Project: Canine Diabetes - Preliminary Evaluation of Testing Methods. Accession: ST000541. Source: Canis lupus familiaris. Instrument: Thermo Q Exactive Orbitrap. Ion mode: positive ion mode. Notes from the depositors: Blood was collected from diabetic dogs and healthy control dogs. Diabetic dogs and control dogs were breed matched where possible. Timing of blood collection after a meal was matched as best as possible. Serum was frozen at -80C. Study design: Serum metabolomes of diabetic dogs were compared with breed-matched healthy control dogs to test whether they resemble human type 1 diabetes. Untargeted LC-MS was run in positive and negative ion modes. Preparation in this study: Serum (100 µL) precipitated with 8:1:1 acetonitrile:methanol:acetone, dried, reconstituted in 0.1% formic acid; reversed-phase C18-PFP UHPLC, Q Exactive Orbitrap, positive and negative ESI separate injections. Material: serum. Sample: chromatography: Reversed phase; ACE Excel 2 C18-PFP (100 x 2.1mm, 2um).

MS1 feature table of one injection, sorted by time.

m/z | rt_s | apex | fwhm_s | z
572.299 | 787 | 3.4e5 | 2 | 2
335.278 | 787 | 2.0e5 | 5 | 1
108.518 | 787 | 1.9e5 | 8 | -
560.298 | 787 | 5.0e5 | 3 | 1
563.313 | 787 | 2.5e5 | 2 | 2
559.299 | 787 | 2.4e5 | 3 | 2
551.312 | 787 | 4.0e5 | 3 | 2
84.057 | 787 | 2.2e5 | 3 | -
287.134 | 787 | 8.5e5 | 4 | -
547.347 | 787 | 4.0e5 | 3 | -
290.630 | 787 | 3.9e5 | 3 | 2
560.799 | 787 | 3.7e5 | 3 | 2
520.029 | 787 | 2.0e5 | 3 | -
548.299 | 788 | 5.7e5 | 3 | 2
539.312 | 788 | 4.1e5 | 3 | 2
547.299 | 788 | 2.2e5 | 2 | 2
528.308 | 788 | 1.9e5 | 3 | 1
121.023 | 788 | 2.7e5 | 4 | -
97.076 | 788 | 2.6e5 | 115 | -
197.153 | 788 | 1.9e5 | 3 | 1
239.127 | 788 | 6.2e5 | 2 | 1
308.279 | 789 | 3.6e5 | 8 | 1
295.190 | 789 | 2.8e5 | 3 | 1
291.252 | 789 | 2.4e5 | 10 | 1
91.008 | 789 | 1.7e5 | 1 | -
263.200 | 789 | 4.8e5 | 2 | 1
228.268 | 790 | 5.9e5 | 6 | -
89.507 | 790 | 1.1e6 | 4 | -
297.242 | 791 | 1.7e5 | 2 | 1
440.357 | 791 | 1.6e5 | 3 | 1
140.068 | 792 | 1.2e6 | 11 | -
89.507 | 792 | 1.2e6 | 1 | -
84.064 | 792 | 4.3e5 | 2 | -
110.989 | 792 | 1.7e5 | 5 | -
167.012 | 792 | 1.1e6 | 23 | -
125.986 | 792 | 3.3e5 | 22 | -
111.519 | 792 | 5.6e5 | 82 | -
92.503 | 792 | 1.9e5 | 5 | -
570.354 | 793 | 1.1e6 | 3 | 1
199.169 | 793 | 3.8e5 | 3 | 1
